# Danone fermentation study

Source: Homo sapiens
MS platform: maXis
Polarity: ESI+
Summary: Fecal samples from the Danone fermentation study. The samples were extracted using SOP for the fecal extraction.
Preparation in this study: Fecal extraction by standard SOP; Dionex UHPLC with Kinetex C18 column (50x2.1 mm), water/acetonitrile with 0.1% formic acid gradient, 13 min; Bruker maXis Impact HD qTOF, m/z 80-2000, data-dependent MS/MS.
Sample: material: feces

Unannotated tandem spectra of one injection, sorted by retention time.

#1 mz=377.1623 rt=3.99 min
mass=160.991; h=2 | mass=178.999; h=2 | mass=191.058; h=3 | mass=197.012; h=6 | mass=197.085; h=6 | mass=206.089; h=4 | mass=215.023; h=11 | mass=258.102; h=100 | mass=259.105; h=8 | mass=295.088; h=4 | mass=313.099; h=3.

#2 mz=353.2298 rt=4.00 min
mass=133.069; h=3 | mass=138.130; h=3 | mass=163.070; h=3 | mass=165.132; h=3 | mass=232.095; h=3 | mass=253.017; h=4 | mass=258.107; h=7 | mass=287.122; h=4 | mass=295.089; h=3 | mass=305.123; h=5 | mass=316.181; h=3 | mass=334.208; h=3 | mass=351.212; h=15 | mass=353.232; h=100.

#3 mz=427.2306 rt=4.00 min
mass=99.080; h=8 | mass=119.082; h=11 | mass=175.905; h=8 | mass=179.006; h=12 | mass=209.152; h=9 | mass=213.108; h=8 | mass=217.136; h=9 | mass=245.059; h=9 | mass=269.118; h=11 | mass=296.223; h=8 | mass=298.169; h=9 | mass=412.328; h=11 | mass=419.253; h=10 | mass=427.233; h=100.

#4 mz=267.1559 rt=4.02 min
mass=83.073; h=5 | mass=94.029; h=5 | mass=97.064; h=5 | mass=105.034; h=11 | mass=189.124; h=5 | mass=203.114; h=6 | mass=209.115; h=9 | mass=244.958; h=5 | mass=245.049; h=6 | mass=248.177; h=5 | mass=249.150; h=8 | mass=253.013; h=10 | mass=257.142; h=5 | mass=267.155; h=100.

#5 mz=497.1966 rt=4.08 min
mass=117.070; h=2 | mass=163.078; h=2 | mass=175.111; h=2 | mass=220.151; h=2 | mass=259.094; h=10 | mass=261.109; h=100 | mass=262.114; h=10 | mass=269.118; h=2 | mass=287.131; h=3 | mass=317.135; h=3 | mass=377.157; h=3 | mass=437.181; h=2 | mass=494.267; h=3 | mass=497.202; h=18.

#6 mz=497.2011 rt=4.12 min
mass=150.060; h=2 | mass=259.093; h=100 | mass=260.094; h=16 | mass=261.108; h=38 | mass=262.119; h=5 | mass=317.132; h=2 | mass=377.165; h=2 | mass=379.162; h=2 | mass=437.178; h=4 | mass=479.341; h=2 | mass=495.323; h=3 | mass=497.203; h=18.

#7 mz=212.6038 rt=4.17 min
mass=84.959; h=6 | mass=95.043; h=6 | mass=95.083; h=6 | mass=105.033; h=100 | mass=107.093; h=6 | mass=119.080; h=6 | mass=123.112; h=6 | mass=137.079; h=7 | mass=149.058; h=91 | mass=150.065; h=11 | mass=155.105; h=9 | mass=200.073; h=6 | mass=201.084; h=7 | mass=205.040; h=6.

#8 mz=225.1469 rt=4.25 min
mass=93.071; h=12 | mass=105.036; h=31 | mass=107.092; h=9 | mass=113.062; h=9 | mass=139.107; h=7 | mass=150.014; h=8 | mass=151.072; h=8 | mass=183.078; h=9 | mass=192.097; h=10 | mass=196.147; h=11 | mass=202.107; h=8 | mass=211.107; h=8 | mass=213.095; h=8 | mass=225.145; h=100.

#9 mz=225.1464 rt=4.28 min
mass=111.084; h=5 | mass=121.064; h=5 | mass=135.079; h=5 | mass=165.131; h=6 | mass=166.979; h=5 | mass=168.081; h=5 | mass=169.111; h=5 | mass=192.085; h=7 | mass=193.097; h=5 | mass=200.091; h=5 | mass=202.108; h=10 | mass=209.119; h=6 | mass=209.198; h=7 | mass=225.147; h=100.

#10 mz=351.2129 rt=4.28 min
mass=79.055; h=12 | mass=123.044; h=10 | mass=124.109; h=8 | mass=133.100; h=9 | mass=140.071; h=9 | mass=157.106; h=9 | mass=158.104; h=8 | mass=233.070; h=10 | mass=248.104; h=11 | mass=255.159; h=11 | mass=272.159; h=9 | mass=349.198; h=32 | mass=349.245; h=10 | mass=351.211; h=100.

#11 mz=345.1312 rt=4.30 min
mass=105.034; h=52 | mass=123.078; h=8 | mass=149.060; h=10 | mass=163.075; h=100 | mass=164.079; h=39 | mass=179.068; h=16 | mass=184.121; h=7 | mass=197.010; h=9 | mass=211.131; h=27 | mass=247.034; h=7 | mass=297.136; h=8 | mass=321.006; h=7 | mass=343.255; h=11 | mass=345.130; h=73.

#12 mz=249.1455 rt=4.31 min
mass=99.047; h=8 | mass=105.035; h=10 | mass=117.062; h=11 | mass=121.065; h=8 | mass=149.058; h=8 | mass=155.013; h=11 | mass=169.116; h=9 | mass=201.078; h=9 | mass=209.070; h=9 | mass=215.022; h=18 | mass=220.141; h=8 | mass=230.931; h=8 | mass=247.130; h=14 | mass=249.147; h=100.

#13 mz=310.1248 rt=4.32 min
mass=95.084; h=8 | mass=100.020; h=42 | mass=116.017; h=66 | mass=118.033; h=40 | mass=136.927; h=6 | mass=166.958; h=100 | mass=184.967; h=7 | mass=223.021; h=19 | mass=254.064; h=21 | mass=275.198; h=9 | mass=279.075; h=8 | mass=293.208; h=14 | mass=308.137; h=6 | mass=310.127; h=34.

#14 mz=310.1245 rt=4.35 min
mass=82.987; h=4 | mass=100.022; h=40 | mass=116.015; h=33 | mass=118.033; h=20 | mass=166.956; h=100 | mass=184.967; h=13 | mass=189.109; h=8 | mass=197.994; h=6 | mass=223.021; h=18 | mass=250.098; h=4 | mass=254.065; h=18 | mass=279.085; h=8 | mass=291.195; h=5 | mass=310.126; h=24.

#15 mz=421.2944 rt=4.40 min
mass=106.038; h=13 | mass=149.025; h=18 | mass=163.076; h=16 | mass=214.952; h=11 | mass=215.024; h=15 | mass=310.020; h=12 | mass=317.144; h=11 | mass=349.183; h=13 | mass=365.225; h=12 | mass=393.060; h=11 | mass=403.282; h=28 | mass=419.239; h=28 | mass=419.283; h=25 | mass=421.291; h=100.

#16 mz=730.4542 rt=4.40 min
mass=81.070; h=9 | mass=200.066; h=7 | mass=313.194; h=16 | mass=337.105; h=10 | mass=375.202; h=7 | mass=405.243; h=9 | mass=406.205; h=8 | mass=479.282; h=9 | mass=480.287; h=17 | mass=605.378; h=41 | mass=606.378; h=8 | mass=607.392; h=7 | mass=694.262; h=7 | mass=730.455; h=100.

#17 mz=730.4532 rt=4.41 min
mass=126.091; h=3 | mass=258.155; h=2 | mass=313.193; h=4 | mass=315.199; h=4 | mass=343.165; h=3 | mass=423.222; h=3 | mass=479.284; h=8 | mass=480.286; h=21 | mass=481.284; h=3 | mass=605.374; h=21 | mass=606.367; h=6 | mass=607.374; h=2 | mass=728.435; h=4 | mass=730.454; h=100.

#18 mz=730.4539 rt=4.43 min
mass=197.109; h=3 | mass=225.141; h=4 | mass=237.147; h=3 | mass=263.141; h=4 | mass=313.193; h=4 | mass=385.166; h=3 | mass=421.277; h=4 | mass=479.266; h=4 | mass=480.285; h=13 | mass=481.286; h=12 | mass=605.368; h=28 | mass=606.375; h=11 | mass=728.440; h=3 | mass=730.455; h=100.

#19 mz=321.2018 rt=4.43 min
mass=127.040; h=9 | mass=138.969; h=9 | mass=151.152; h=10 | mass=177.089; h=9 | mass=197.013; h=10 | mass=221.108; h=9 | mass=224.093; h=16 | mass=225.098; h=10 | mass=232.096; h=13 | mass=243.061; h=10 | mass=275.183; h=10 | mass=303.141; h=11 | mass=319.154; h=72 | mass=321.204; h=100.

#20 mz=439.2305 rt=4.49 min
mass=139.001; h=8 | mass=146.067; h=8 | mass=167.071; h=13 | mass=205.127; h=9 | mass=210.092; h=8 | mass=249.072; h=11 | mass=263.190; h=11 | mass=394.219; h=9 | mass=411.212; h=10 | mass=421.350; h=8 | mass=436.268; h=11 | mass=437.212; h=9 | mass=437.287; h=12 | mass=439.227; h=100.

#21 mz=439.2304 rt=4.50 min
mass=157.098; h=11 | mass=233.070; h=12 | mass=243.020; h=8 | mass=261.111; h=8 | mass=264.079; h=8 | mass=334.103; h=9 | mass=399.201; h=7 | mass=424.317; h=8 | mass=436.277; h=10 | mass=436.845; h=9 | mass=437.165; h=8 | mass=437.253; h=15 | mass=437.476; h=8 | mass=439.231; h=100.

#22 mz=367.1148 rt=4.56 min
mass=121.065; h=2 | mass=125.059; h=2 | mass=163.073; h=3 | mass=190.116; h=2 | mass=233.079; h=5 | mass=234.075; h=2 | mass=249.059; h=2 | mass=262.043; h=2 | mass=267.145; h=2 | mass=291.069; h=2 | mass=311.220; h=2 | mass=365.139; h=100 | mass=365.224; h=3 | mass=367.119; h=19.

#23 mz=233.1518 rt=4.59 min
mass=109.025; h=11 | mass=109.097; h=11 | mass=137.063; h=13 | mass=147.118; h=11 | mass=162.055; h=12 | mass=168.001; h=20 | mass=178.999; h=13 | mass=185.053; h=12 | mass=200.067; h=13 | mass=209.069; h=20 | mass=211.105; h=14 | mass=215.028; h=11 | mass=229.047; h=12 | mass=233.151; h=100.

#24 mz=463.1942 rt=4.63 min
mass=141.088; h=2 | mass=159.120; h=2 | mass=219.142; h=2 | mass=233.077; h=6 | mass=233.100; h=2 | mass=234.080; h=3 | mass=289.128; h=4 | mass=295.025; h=2 | mass=306.153; h=2 | mass=340.067; h=2 | mass=347.108; h=13 | mass=376.681; h=2 | mass=393.056; h=2 | mass=463.194; h=100.

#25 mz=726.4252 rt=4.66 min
mass=184.120; h=6 | mass=198.122; h=6 | mass=293.935; h=6 | mass=313.192; h=8 | mass=337.101; h=7 | mass=338.095; h=7 | mass=364.167; h=7 | mass=409.273; h=7 | mass=434.242; h=26 | mass=435.249; h=11 | mass=469.301; h=6 | mass=601.344; h=13 | mass=602.343; h=10 | mass=726.420; h=100.

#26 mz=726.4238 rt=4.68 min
mass=164.116; h=7 | mass=321.205; h=7 | mass=407.243; h=10 | mass=434.243; h=28 | mass=497.084; h=11 | mass=533.185; h=7 | mass=601.337; h=27 | mass=603.350; h=9 | mass=633.772; h=7 | mass=722.361; h=7 | mass=723.347; h=8 | mass=723.399; h=13 | mass=724.386; h=9 | mass=726.428; h=100.

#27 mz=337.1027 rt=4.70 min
mass=98.984; h=1 | mass=106.038; h=1 | mass=131.086; h=1 | mass=153.089; h=1 | mass=212.074; h=1 | mass=223.014; h=1 | mass=227.032; h=1 | mass=243.179; h=1 | mass=252.969; h=1 | mass=269.134; h=2 | mass=303.119; h=1 | mass=326.652; h=1 | mass=335.218; h=14 | mass=337.105; h=100.

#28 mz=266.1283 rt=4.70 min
mass=89.024; h=31 | mass=114.006; h=30 | mass=140.006; h=38 | mass=154.000; h=45 | mass=163.007; h=95 | mass=182.033; h=94 | mass=183.036; h=30 | mass=190.989; h=25 | mass=191.038; h=100 | mass=208.997; h=27 | mass=210.068; h=69 | mass=219.057; h=90 | mass=237.064; h=46 | mass=238.098; h=83.

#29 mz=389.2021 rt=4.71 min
mass=154.001; h=7 | mass=163.010; h=22 | mass=163.078; h=6 | mass=182.029; h=10 | mass=190.986; h=6 | mass=210.065; h=27 | mass=219.067; h=14 | mass=238.098; h=39 | mass=265.055; h=9 | mass=266.130; h=100 | mass=267.132; h=8 | mass=275.137; h=8 | mass=283.034; h=6 | mass=387.244; h=7.

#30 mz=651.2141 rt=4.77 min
mass=335.088; h=14 | mass=337.053; h=2 | mass=337.104; h=100 | mass=337.193; h=3 | mass=337.234; h=2 | mass=338.108; h=16 | mass=339.109; h=3.

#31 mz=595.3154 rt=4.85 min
mass=203.060; h=10 | mass=279.152; h=21 | mass=308.103; h=11 | mass=337.105; h=20 | mass=337.168; h=13 | mass=338.110; h=11 | mass=385.246; h=10 | mass=437.271; h=9 | mass=533.307; h=10 | mass=592.330; h=10 | mass=592.417; h=18 | mass=593.298; h=13 | mass=593.331; h=19 | mass=595.314; h=100.

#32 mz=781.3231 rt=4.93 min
mass=117.067; h=13 | mass=135.080; h=12 | mass=279.177; h=22 | mass=309.253; h=12 | mass=339.200; h=14 | mass=355.262; h=12 | mass=391.284; h=23 | mass=601.249; h=10 | mass=661.298; h=13 | mass=662.294; h=11 | mass=693.997; h=17 | mass=721.299; h=12 | mass=722.287; h=13 | mass=781.331; h=100.

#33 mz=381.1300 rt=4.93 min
mass=99.046; h=8 | mass=135.119; h=10 | mass=143.050; h=9 | mass=233.124; h=10 | mass=240.160; h=9 | mass=241.075; h=12 | mass=260.054; h=9 | mass=283.169; h=12 | mass=327.969; h=9 | mass=345.069; h=9 | mass=355.112; h=8 | mass=364.320; h=10 | mass=379.115; h=93 | mass=381.127; h=100.

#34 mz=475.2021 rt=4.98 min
mass=149.025; h=17 | mass=149.057; h=28 | mass=150.025; h=12 | mass=161.038; h=10 | mass=163.076; h=100 | mass=164.079; h=25 | mass=256.999; h=9 | mass=262.111; h=11 | mass=403.315; h=9 | mass=415.189; h=12 | mass=459.263; h=10 | mass=472.239; h=10 | mass=473.299; h=10 | mass=475.202; h=54.

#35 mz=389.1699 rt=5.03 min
mass=91.058; h=9 | mass=111.083; h=26 | mass=145.104; h=11 | mass=286.153; h=11 | mass=293.194; h=12 | mass=307.249; h=19 | mass=326.257; h=17 | mass=333.106; h=16 | mass=353.245; h=14 | mass=371.252; h=14 | mass=387.200; h=13 | mass=387.257; h=13 | mass=387.301; h=10 | mass=389.173; h=100.

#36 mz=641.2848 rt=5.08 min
mass=171.102; h=12 | mass=209.050; h=12 | mass=227.058; h=17 | mass=227.135; h=34 | mass=245.070; h=23 | mass=263.084; h=41 | mass=324.139; h=22 | mass=337.107; h=25 | mass=453.177; h=29 | mass=454.179; h=14 | mass=471.195; h=30 | mass=472.194; h=14 | mass=639.355; h=10 | mass=641.285; h=100.

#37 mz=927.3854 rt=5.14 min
mass=169.103; h=4 | mass=229.923; h=4 | mass=305.178; h=4 | mass=365.215; h=6 | mass=627.277; h=4 | mass=687.298; h=5 | mass=790.988; h=4 | mass=807.332; h=12 | mass=867.368; h=27 | mass=868.367; h=8 | mass=869.374; h=4 | mass=923.011; h=35 | mass=924.021; h=19 | mass=927.387; h=100.

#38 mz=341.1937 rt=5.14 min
mass=93.073; h=7 | mass=105.036; h=31 | mass=163.073; h=61 | mass=164.079; h=10 | mass=167.136; h=8 | mass=213.077; h=9 | mass=224.143; h=9 | mass=263.092; h=7 | mass=275.185; h=8 | mass=299.163; h=9 | mass=319.124; h=8 | mass=332.128; h=8 | mass=339.113; h=16 | mass=341.193; h=100.

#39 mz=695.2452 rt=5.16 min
mass=289.176; h=5 | mass=335.235; h=6 | mass=337.103; h=46 | mass=338.110; h=13 | mass=341.188; h=8 | mass=369.203; h=4 | mass=377.187; h=5 | mass=381.086; h=4 | mass=381.131; h=100 | mass=382.135; h=51 | mass=596.272; h=4 | mass=637.792; h=5 | mass=692.362; h=4 | mass=693.432; h=7.

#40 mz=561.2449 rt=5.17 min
mass=157.099; h=12 | mass=187.052; h=11 | mass=245.142; h=10 | mass=269.052; h=10 | mass=295.170; h=10 | mass=337.099; h=11 | mass=338.952; h=12 | mass=369.200; h=15 | mass=371.215; h=10 | mass=372.699; h=10 | mass=387.188; h=10 | mass=501.230; h=21 | mass=559.331; h=25 | mass=561.243; h=100.

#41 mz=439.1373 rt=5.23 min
mass=111.116; h=13 | mass=141.097; h=14 | mass=188.127; h=7 | mass=189.115; h=7 | mass=223.133; h=7 | mass=279.233; h=14 | mass=299.220; h=7 | mass=299.257; h=13 | mass=300.226; h=8 | mass=333.667; h=10 | mass=361.403; h=7 | mass=365.222; h=11 | mass=399.083; h=11 | mass=439.137; h=100.

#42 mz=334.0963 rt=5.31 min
mass=105.034; h=13 | mass=149.060; h=100 | mass=150.063; h=14 | mass=151.066; h=2 | mass=197.013; h=3 | mass=215.023; h=4 | mass=334.097; h=30.

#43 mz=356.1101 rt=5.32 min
mass=105.033; h=18 | mass=149.020; h=3 | mass=149.060; h=100 | mass=150.063; h=2 | mass=160.990; h=5 | mass=179.003; h=3 | mass=197.012; h=5 | mass=215.026; h=4 | mass=217.061; h=2 | mass=267.050; h=2 | mass=311.080; h=8 | mass=356.109; h=35.

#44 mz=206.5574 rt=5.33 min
mass=85.058; h=9 | mass=91.052; h=10 | mass=105.034; h=100 | mass=106.037; h=15 | mass=159.104; h=7 | mass=160.999; h=10 | mass=165.114; h=56 | mass=169.002; h=9 | mass=179.002; h=36 | mass=184.003; h=10 | mass=196.971; h=7 | mass=197.014; h=41 | mass=203.997; h=9 | mass=204.059; h=21.

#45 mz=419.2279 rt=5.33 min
mass=123.008; h=27 | mass=125.022; h=14 | mass=141.017; h=59 | mass=149.061; h=93 | mass=150.064; h=18 | mass=156.089; h=15 | mass=159.029; h=32 | mass=169.013; h=52 | mass=187.023; h=71 | mass=215.017; h=100 | mass=216.025; h=30 | mass=225.079; h=15 | mass=271.085; h=90 | mass=299.142; h=22.

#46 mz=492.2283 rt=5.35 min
mass=105.034; h=10 | mass=149.060; h=25 | mass=150.063; h=3 | mass=160.991; h=3 | mass=179.002; h=4 | mass=197.013; h=5 | mass=215.023; h=6 | mass=285.065; h=2 | mass=334.097; h=100 | mass=335.100; h=10 | mass=371.084; h=3 | mass=389.092; h=3 | mass=475.105; h=8 | mass=476.114; h=3.

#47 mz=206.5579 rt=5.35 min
mass=105.034; h=100 | mass=106.036; h=8 | mass=117.000; h=7 | mass=124.088; h=6 | mass=150.982; h=10 | mass=165.113; h=18 | mass=166.097; h=10 | mass=179.002; h=10 | mass=179.109; h=6 | mass=195.009; h=5 | mass=195.049; h=33 | mass=196.132; h=5 | mass=197.015; h=31 | mass=204.053; h=16.

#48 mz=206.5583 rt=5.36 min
mass=77.038; h=3 | mass=105.033; h=100 | mass=106.040; h=5 | mass=124.088; h=3 | mass=150.983; h=8 | mass=161.997; h=3 | mass=166.118; h=3 | mass=168.994; h=8 | mass=179.003; h=3 | mass=195.051; h=26 | mass=195.234; h=5 | mass=197.012; h=7 | mass=199.022; h=3 | mass=204.049; h=3.

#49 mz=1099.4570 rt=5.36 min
mass=167.083; h=5 | mass=231.118; h=5 | mass=477.267; h=5 | mass=619.286; h=5 | mass=679.297; h=5 | mass=739.318; h=5 | mass=859.387; h=8 | mass=919.386; h=11 | mass=920.401; h=5 | mass=979.412; h=11 | mass=1039.447; h=15 | mass=1040.434; h=9 | mass=1095.503; h=6 | mass=1099.459; h=100.

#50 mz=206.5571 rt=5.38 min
mass=105.034; h=100 | mass=106.039; h=18 | mass=109.100; h=8 | mass=132.975; h=8 | mass=138.991; h=8 | mass=148.087; h=16 | mass=161.091; h=8 | mass=164.961; h=12 | mass=165.111; h=12 | mass=179.002; h=17 | mass=195.039; h=7 | mass=197.014; h=26 | mass=204.055; h=25 | mass=204.246; h=11.

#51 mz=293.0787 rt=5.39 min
mass=123.118; h=9 | mass=128.987; h=11 | mass=129.070; h=13 | mass=139.070; h=13 | mass=149.058; h=13 | mass=182.124; h=9 | mass=197.015; h=9 | mass=216.026; h=9 | mass=221.108; h=10 | mass=227.062; h=11 | mass=241.211; h=9 | mass=271.089; h=10 | mass=291.195; h=9 | mass=293.081; h=100.

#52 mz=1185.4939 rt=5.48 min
mass=443.256; h=2 | mass=765.341; h=3 | mass=825.370; h=2 | mass=885.391; h=4 | mass=945.404; h=4 | mass=946.406; h=2 | mass=1005.427; h=3 | mass=1006.428; h=3 | mass=1065.464; h=7 | mass=1066.464; h=5 | mass=1125.465; h=11 | mass=1126.485; h=4 | mass=1127.482; h=5 | mass=1185.492; h=100.

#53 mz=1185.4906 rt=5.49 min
mass=443.261; h=4 | mass=765.347; h=4 | mass=825.357; h=7 | mass=885.401; h=6 | mass=937.606; h=3 | mass=945.405; h=5 | mass=946.406; h=6 | mass=1005.432; h=6 | mass=1006.422; h=4 | mass=1065.460; h=16 | mass=1066.458; h=4 | mass=1125.477; h=14 | mass=1126.474; h=8 | mass=1185.491; h=100.

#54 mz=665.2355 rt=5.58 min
mass=335.123; h=2 | mass=337.104; h=58 | mass=338.110; h=10 | mass=351.120; h=100 | mass=352.123; h=25 | mass=353.129; h=3.

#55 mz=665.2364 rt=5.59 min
mass=335.125; h=3 | mass=337.105; h=81 | mass=338.110; h=15 | mass=351.121; h=100 | mass=352.124; h=18.

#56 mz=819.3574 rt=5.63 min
mass=166.092; h=21 | mass=183.109; h=16 | mass=196.963; h=12 | mass=223.063; h=16 | mass=233.165; h=12 | mass=263.090; h=14 | mass=305.302; h=15 | mass=505.252; h=17 | mass=519.256; h=14 | mass=562.770; h=12 | mass=699.296; h=14 | mass=731.353; h=12 | mass=759.336; h=42 | mass=819.354; h=100.

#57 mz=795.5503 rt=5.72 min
mass=143.105; h=4 | mass=163.075; h=6 | mass=187.033; h=4 | mass=221.136; h=4 | mass=227.132; h=6 | mass=337.104; h=4 | mass=438.211; h=4 | mass=446.308; h=5 | mass=476.205; h=5 | mass=509.095; h=4 | mass=527.250; h=4 | mass=596.373; h=5 | mass=793.479; h=4 | mass=795.547; h=100.

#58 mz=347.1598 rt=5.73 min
mass=124.120; h=4 | mass=149.003; h=5 | mass=154.943; h=6 | mass=169.117; h=4 | mass=193.160; h=5 | mass=197.016; h=4 | mass=275.093; h=4 | mass=289.126; h=8 | mass=291.098; h=25 | mass=318.217; h=4 | mass=328.310; h=5 | mass=344.315; h=6 | mass=345.177; h=20 | mass=347.162; h=100.

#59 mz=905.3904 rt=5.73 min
mass=309.166; h=14 | mass=317.982; h=11 | mass=429.722; h=10 | mass=475.248; h=10 | mass=484.270; h=14 | mass=489.338; h=12 | mass=591.154; h=9 | mass=728.410; h=10 | mass=755.444; h=11 | mass=785.320; h=15 | mass=787.421; h=11 | mass=845.370; h=29 | mass=876.996; h=10 | mass=905.395; h=100.

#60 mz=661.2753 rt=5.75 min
mass=102.066; h=4 | mass=145.108; h=5 | mass=191.094; h=4 | mass=291.095; h=16 | mass=322.153; h=5 | mass=337.102; h=29 | mass=338.117; h=5 | mass=341.071; h=4 | mass=345.171; h=9 | mass=346.179; h=4 | mass=347.159; h=100 | mass=348.163; h=22 | mass=365.138; h=10 | mass=453.340; h=6.

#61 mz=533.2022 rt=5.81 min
mass=105.033; h=15 | mass=163.076; h=13 | mass=179.003; h=3 | mass=197.012; h=3 | mass=215.023; h=5 | mass=362.129; h=100 | mass=363.131; h=11 | mass=364.126; h=2 | mass=503.138; h=17 | mass=504.143; h=7 | mass=521.151; h=3.

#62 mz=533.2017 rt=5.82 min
mass=105.033; h=15 | mass=163.075; h=13 | mass=179.002; h=3 | mass=197.011; h=4 | mass=215.022; h=2 | mass=362.129; h=100 | mass=363.131; h=10 | mass=503.139; h=17 | mass=504.143; h=6.

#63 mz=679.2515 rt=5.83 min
mass=337.105; h=100 | mass=338.108; h=20 | mass=365.135; h=62 | mass=366.139; h=11 | mass=676.404; h=3 | mass=676.906; h=2.

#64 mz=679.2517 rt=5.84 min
mass=337.105; h=100 | mass=338.109; h=21 | mass=339.110; h=2 | mass=365.137; h=57 | mass=366.140; h=14 | mass=367.143; h=3 | mass=676.405; h=3 | mass=676.903; h=2.

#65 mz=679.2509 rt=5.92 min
mass=337.103; h=43 | mass=337.203; h=2 | mass=338.109; h=10 | mass=365.136; h=100 | mass=366.141; h=22 | mass=367.147; h=3.

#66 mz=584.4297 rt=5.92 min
mass=163.074; h=5 | mass=242.285; h=100 | mass=243.287; h=19 | mass=244.292; h=3 | mass=362.128; h=21 | mass=363.132; h=2 | mass=503.138; h=3 | mass=581.368; h=4 | mass=582.371; h=2.

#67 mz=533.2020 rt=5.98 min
mass=105.034; h=12 | mass=149.060; h=3 | mass=163.075; h=20 | mass=179.002; h=3 | mass=197.012; h=3 | mass=215.023; h=3 | mass=301.109; h=3 | mass=362.128; h=100 | mass=363.131; h=11 | mass=364.126; h=2 | mass=399.113; h=8 | mass=503.137; h=12 | mass=504.142; h=4 | mass=521.150; h=3.

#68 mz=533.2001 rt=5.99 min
mass=105.033; h=10 | mass=149.060; h=2 | mass=163.076; h=16 | mass=179.002; h=3 | mass=197.012; h=3 | mass=215.024; h=3 | mass=301.110; h=4 | mass=362.128; h=100 | mass=363.130; h=14 | mass=364.124; h=2 | mass=399.112; h=7 | mass=503.138; h=13 | mass=504.142; h=4 | mass=521.148; h=3.

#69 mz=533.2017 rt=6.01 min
mass=105.033; h=13 | mass=163.075; h=19 | mass=179.002; h=3 | mass=197.012; h=3 | mass=215.023; h=5 | mass=301.109; h=5 | mass=362.128; h=100 | mass=363.133; h=12 | mass=364.128; h=3 | mass=381.101; h=2 | mass=399.113; h=9 | mass=503.139; h=16 | mass=504.141; h=4 | mass=521.148; h=5.

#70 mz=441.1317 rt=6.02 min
mass=100.074; h=3 | mass=101.071; h=24 | mass=105.035; h=8 | mass=163.075; h=100 | mass=164.079; h=11 | mass=343.161; h=5 | mass=438.779; h=3.

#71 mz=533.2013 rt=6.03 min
mass=105.034; h=11 | mass=163.075; h=15 | mass=179.002; h=3 | mass=197.012; h=3 | mass=215.023; h=4 | mass=301.109; h=4 | mass=362.128; h=100 | mass=363.131; h=9 | mass=381.103; h=2 | mass=399.112; h=9 | mass=400.114; h=2 | mass=503.138; h=12 | mass=504.143; h=5 | mass=521.148; h=5.

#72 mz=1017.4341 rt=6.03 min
mass=163.075; h=6 | mass=294.980; h=4 | mass=365.137; h=9 | mass=375.043; h=12 | mass=497.080; h=7 | mass=553.253; h=6 | mass=675.287; h=100 | mass=676.294; h=38 | mass=677.293; h=10 | mass=693.301; h=4 | mass=1013.608; h=6 | mass=1014.121; h=13 | mass=1014.608; h=7 | mass=1017.432; h=9.

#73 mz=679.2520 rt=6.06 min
mass=87.044; h=2 | mass=89.059; h=6 | mass=133.086; h=10 | mass=177.107; h=2 | mass=221.140; h=3 | mass=247.207; h=2 | mass=291.234; h=2 | mass=333.214; h=3 | mass=337.105; h=31 | mass=337.201; h=2 | mass=338.108; h=7 | mass=365.136; h=100 | mass=366.139; h=19 | mass=367.143; h=3.

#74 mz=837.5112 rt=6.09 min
mass=89.060; h=11 | mass=121.064; h=4 | mass=133.085; h=15 | mass=177.113; h=10 | mass=243.153; h=5 | mass=247.206; h=5 | mass=265.167; h=4 | mass=291.233; h=6 | mass=407.206; h=4 | mass=833.549; h=5 | mass=834.489; h=5 | mass=835.026; h=52 | mass=835.526; h=61 | mass=837.503; h=100.

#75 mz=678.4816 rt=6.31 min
mass=89.059; h=9 | mass=133.085; h=8 | mass=165.091; h=5 | mass=177.112; h=4 | mass=247.207; h=12 | mass=291.231; h=5 | mass=337.106; h=43 | mass=338.106; h=9 | mass=365.136; h=100 | mass=366.141; h=16 | mass=379.153; h=8 | mass=661.443; h=5 | mass=676.417; h=5 | mass=678.477; h=40.

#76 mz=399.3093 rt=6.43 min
mass=93.072; h=1 | mass=121.066; h=1 | mass=128.156; h=1 | mass=144.079; h=2 | mass=155.104; h=1 | mass=167.036; h=2 | mass=171.120; h=1 | mass=194.121; h=1 | mass=213.063; h=1 | mass=272.283; h=1 | mass=283.257; h=2 | mass=306.290; h=1 | mass=397.293; h=17 | mass=399.308; h=100.

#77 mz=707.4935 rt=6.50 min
mass=89.060; h=1 | mass=365.138; h=3 | mass=366.139; h=1 | mass=687.515; h=1 | mass=703.541; h=1 | mass=704.538; h=2 | mass=705.488; h=1 | mass=705.548; h=1 | mass=707.492; h=100.

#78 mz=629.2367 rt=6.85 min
mass=89.061; h=4 | mass=133.089; h=5 | mass=261.109; h=8 | mass=317.169; h=2 | mass=325.196; h=11 | mass=326.203; h=4 | mass=337.101; h=5 | mass=338.119; h=4 | mass=365.132; h=2 | mass=409.127; h=17 | mass=427.348; h=3 | mass=507.197; h=7 | mass=611.472; h=6 | mass=629.236; h=100.

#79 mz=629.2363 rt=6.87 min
mass=133.085; h=3 | mass=139.072; h=2 | mass=149.058; h=6 | mass=177.111; h=2 | mass=189.018; h=2 | mass=261.108; h=13 | mass=311.258; h=3 | mass=325.201; h=7 | mass=337.113; h=2 | mass=409.126; h=13 | mass=410.128; h=4 | mass=507.199; h=6 | mass=611.476; h=4 | mass=629.237; h=100.

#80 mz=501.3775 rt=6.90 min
mass=102.059; h=2 | mass=108.087; h=2 | mass=117.086; h=2 | mass=147.108; h=2 | mass=183.150; h=2 | mass=222.915; h=2 | mass=233.121; h=2 | mass=261.111; h=2 | mass=481.367; h=2 | mass=498.272; h=3 | mass=498.307; h=3 | mass=498.357; h=3 | mass=499.376; h=43 | mass=501.376; h=100.

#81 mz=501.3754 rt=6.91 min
mass=151.062; h=2 | mass=210.118; h=3 | mass=222.149; h=3 | mass=229.158; h=3 | mass=261.120; h=3 | mass=287.108; h=3 | mass=395.224; h=2 | mass=401.224; h=4 | mass=492.372; h=3 | mass=498.275; h=2 | mass=498.350; h=3 | mass=499.322; h=5 | mass=499.379; h=38 | mass=501.376; h=100.

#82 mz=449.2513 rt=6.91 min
mass=93.073; h=9 | mass=133.086; h=7 | mass=165.095; h=5 | mass=203.139; h=6 | mass=359.292; h=6 | mass=415.317; h=6 | mass=432.361; h=7 | mass=435.373; h=14 | mass=446.346; h=14 | mass=447.191; h=9 | mass=447.217; h=9 | mass=447.270; h=100 | mass=447.324; h=10 | mass=449.253; h=68.

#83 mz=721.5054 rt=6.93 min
mass=89.058; h=4 | mass=184.070; h=2 | mass=242.282; h=2 | mass=319.278; h=2 | mass=335.222; h=2 | mass=337.107; h=3 | mass=365.144; h=2 | mass=366.142; h=3 | mass=433.231; h=2 | mass=573.072; h=2 | mass=718.418; h=4 | mass=718.549; h=2 | mass=719.449; h=6 | mass=721.512; h=100.

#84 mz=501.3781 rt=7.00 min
mass=151.008; h=1 | mass=154.933; h=1 | mass=186.120; h=1 | mass=337.767; h=1 | mass=405.307; h=2 | mass=430.773; h=1 | mass=479.894; h=1 | mass=481.401; h=1 | mass=482.398; h=1 | mass=496.073; h=1 | mass=497.679; h=1 | mass=499.332; h=2 | mass=499.377; h=24 | mass=501.377; h=100.

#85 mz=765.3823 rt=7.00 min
mass=155.089; h=5 | mass=184.077; h=5 | mass=225.079; h=6 | mass=225.173; h=4 | mass=229.130; h=5 | mass=337.104; h=38 | mass=338.112; h=15 | mass=451.268; h=100 | mass=452.273; h=33 | mass=464.280; h=5 | mass=532.821; h=5 | mass=761.589; h=12 | mass=762.600; h=8 | mass=763.461; h=9.

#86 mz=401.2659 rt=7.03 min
mass=151.149; h=11 | mass=157.082; h=11 | mass=159.054; h=13 | mass=161.098; h=10 | mass=163.075; h=19 | mass=169.025; h=8 | mass=225.043; h=7 | mass=311.267; h=8 | mass=311.292; h=9 | mass=312.231; h=8 | mass=341.225; h=7 | mass=399.189; h=10 | mass=399.317; h=43 | mass=401.268; h=100.

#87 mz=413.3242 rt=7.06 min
mass=74.910; h=1 | mass=149.062; h=2 | mass=149.093; h=1 | mass=151.072; h=1 | mass=162.096; h=1 | mass=163.113; h=2 | mass=211.061; h=2 | mass=271.208; h=1 | mass=331.313; h=1 | mass=411.221; h=1 | mass=411.290; h=2 | mass=411.360; h=15 | mass=411.792; h=1 | mass=413.325; h=100.

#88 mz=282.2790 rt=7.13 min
mass=81.072; h=9 | mass=89.054; h=8 | mass=98.066; h=11 | mass=109.102; h=27 | mass=111.079; h=17 | mass=111.112; h=9 | mass=164.085; h=13 | mass=193.154; h=10 | mass=213.168; h=11 | mass=243.233; h=27 | mass=247.255; h=8 | mass=261.198; h=8 | mass=265.260; h=8 | mass=282.281; h=100.

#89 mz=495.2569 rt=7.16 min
mass=101.061; h=4 | mass=127.074; h=3 | mass=131.090; h=4 | mass=251.045; h=4 | mass=283.179; h=3 | mass=363.158; h=3 | mass=419.213; h=3 | mass=419.254; h=3 | mass=439.200; h=8 | mass=475.302; h=3 | mass=479.394; h=10 | mass=493.263; h=3 | mass=493.338; h=5 | mass=495.256; h=100.

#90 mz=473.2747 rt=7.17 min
mass=113.022; h=17 | mass=185.009; h=47 | mass=203.022; h=19 | mass=203.180; h=15 | mass=251.046; h=100 | mass=307.114; h=35 | mass=315.151; h=16 | mass=343.142; h=17 | mass=363.166; h=36 | mass=364.171; h=15 | mass=371.201; h=13 | mass=419.245; h=33 | mass=471.330; h=61 | mass=471.378; h=24.

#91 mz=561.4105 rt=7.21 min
mass=108.082; h=22 | mass=117.090; h=44 | mass=131.087; h=11 | mass=137.108; h=9 | mass=175.134; h=24 | mass=233.170; h=28 | mass=249.254; h=9 | mass=263.230; h=26 | mass=288.689; h=11 | mass=291.203; h=9 | mass=309.220; h=10 | mass=325.200; h=12 | mass=336.312; h=11 | mass=559.389; h=100.
